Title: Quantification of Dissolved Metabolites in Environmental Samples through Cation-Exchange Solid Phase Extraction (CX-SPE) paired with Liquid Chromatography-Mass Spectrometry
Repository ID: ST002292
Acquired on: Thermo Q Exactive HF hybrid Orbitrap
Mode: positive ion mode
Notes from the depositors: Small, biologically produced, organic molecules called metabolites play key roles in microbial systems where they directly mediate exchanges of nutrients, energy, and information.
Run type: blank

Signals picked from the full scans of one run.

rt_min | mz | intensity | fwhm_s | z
10.26 | 97.065 | 1.7e4 | 15 | -
10.26 | 216.067 | 1.4e4 | 6 | -
10.27 | 127.073 | 8.6e4 | 17 | -
10.27 | 106.053 | 5.0e4 | 7 | -
10.27 | 77.039 | 2.0e4 | 28 | -
10.27 | 398.126 | 1.7e4 | 18 | -
10.27 | 351.991 | 1.6e4 | 26 | -
10.27 | 490.710 | 1.6e4 | 9 | -
10.29 | 164.971 | 2.1e4 | 157 | -
10.29 | 165.068 | 1.8e4 | 8 | -
10.29 | 88.022 | 1.6e4 | 8 | -
10.30 | 447.692 | 5.8e4 | 73 | -
10.30 | 90.056 | 5.5e4 | 20 | -
10.30 | 200.969 | 1.7e4 | 11 | -
10.30 | 180.044 | 1.5e4 | 17 | -
10.30 | 185.129 | 1.5e4 | 6 | -
10.30 | 159.113 | 1.4e4 | 9 | -
10.32 | 193.002 | 6.8e4 | 165 | -
10.32 | 143.154 | 2.4e4 | 58 | -
10.32 | 329.280 | 2.4e4 | 121 | -
10.32 | 430.022 | 2.0e4 | 104 | -
10.32 | 233.112 | 1.6e4 | 12 | -
10.32 | 576.193 | 1.5e4 | 9 | -
10.32 | 161.096 | 1.5e4 | 12 | -
10.32 | 226.211 | 1.4e4 | 20 | -
10.34 | 116.082 | 5.4e4 | 12 | -
10.34 | 102.075 | 2.6e4 | 18 | -
10.34 | 180.113 | 2.1e4 | 26 | -
10.34 | 101.035 | 1.7e4 | 20 | -
10.34 | 89.108 | 1.5e4 | 13 | -
10.34 | 185.165 | 1.3e4 | 8 | -
10.34 | 397.398 | 1.3e4 | 6 | -
10.35 | 475.705 | 2.3e4 | 18 | -
10.35 | 158.986 | 2.0e4 | 89 | -
10.35 | 150.128 | 1.9e4 | 27 | -
10.35 | 587.249 | 1.8e4 | 14 | -
10.35 | 204.125 | 1.7e4 | 12 | -
10.35 | 252.138 | 1.7e4 | 25 | -
10.35 | 515.988 | 1.4e4 | 12 | -
10.35 | 115.095 | 1.4e4 | 10 | -
10.35 | 219.983 | 1.3e4 | 8 | -
10.37 | 145.986 | 3.0e4 | 11 | -
10.37 | 469.705 | 2.8e4 | 33 | -
10.37 | 369.101 | 2.5e4 | 22 | -
10.37 | 176.140 | 2.2e4 | 169 | -
10.37 | 315.301 | 1.6e4 | 63 | -
10.37 | 291.069 | 1.5e4 | 10 | -
10.37 | 217.107 | 1.4e4 | 9 | -
10.39 | 108.081 | 1.8e4 | 9 | -
10.39 | 214.127 | 1.5e4 | 7 | -
10.40 | 133.062 | 2.2e4 | 12 | -
10.40 | 269.035 | 1.7e4 | 4 | -
10.42 | 149.060 | 1.4e4 | 9 | -
10.43 | 106.053 | 4.8e4 | 12 | -
10.43 | 275.091 | 2.6e4 | 134 | -
10.43 | 227.152 | 1.8e4 | 13 | -
10.43 | 205.068 | 1.7e4 | 13 | -
10.45 | 137.082 | 8.9e4 | 4 | -
10.45 | 105.045 | 8.5e4 | 12 | -
10.45 | 154.098 | 7.3e4 | 4 | -
10.45 | 153.114 | 6.8e4 | 4 | -
10.45 | 169.109 | 6.6e4 | 5 | -
10.45 | 142.098 | 6.6e4 | 4 | -
10.45 | 167.093 | 5.5e4 | 4 | -
10.45 | 100.051 | 5.4e4 | 13 | -
10.45 | 155.093 | 4.9e4 | 7 | -
10.45 | 139.098 | 4.8e4 | 14 | -
10.45 | 144.113 | 4.5e4 | 9 | -
10.45 | 99.067 | 4.4e4 | 6 | -
10.45 | 170.093 | 4.4e4 | 4 | -
10.45 | 181.109 | 4.4e4 | 5 | -
10.45 | 156.113 | 4.3e4 | 8 | -
10.45 | 128.118 | 4.0e4 | 7 | -
10.45 | 74.080 | 3.7e4 | 17 | -
10.45 | 179.093 | 3.4e4 | 12 | -
10.45 | 141.066 | 3.1e4 | 9 | -
10.45 | 158.093 | 3.1e4 | 12 | -
10.45 | 183.124 | 3.0e4 | 11 | -
10.45 | 193.109 | 3.0e4 | 11 | -
10.45 | 170.129 | 2.8e4 | 18 | -
10.45 | 177.114 | 2.8e4 | 26 | -
10.45 | 207.124 | 2.6e4 | 13 | -
10.45 | 154.134 | 2.6e4 | 13 | -
10.45 | 178.109 | 2.6e4 | 10 | -
10.45 | 195.088 | 2.2e4 | 12 | -
10.45 | 127.050 | 2.1e4 | 45 | -
10.45 | 169.097 | 1.8e4 | 11 | -
10.45 | 103.051 | 1.7e4 | 7 | -
10.45 | 109.102 | 1.6e4 | 20 | -
10.45 | 155.082 | 1.6e4 | 20 | -
10.45 | 232.062 | 1.5e4 | 55 | -
10.45 | 124.043 | 1.5e4 | 4 | -
10.47 | 296.053 | 2.5e4 | 8 | -
10.47 | 127.062 | 1.8e4 | 12 | -
10.51 | 94.046 | 5.8e4 | 122 | -
10.51 | 126.086 | 1.6e4 | 8 | -
10.51 | 428.276 | 1.6e4 | 6 | -
10.51 | 198.186 | 1.6e4 | 10 | -
10.51 | 162.113 | 1.5e4 | 6 | -
10.51 | 150.113 | 1.5e4 | 25 | -
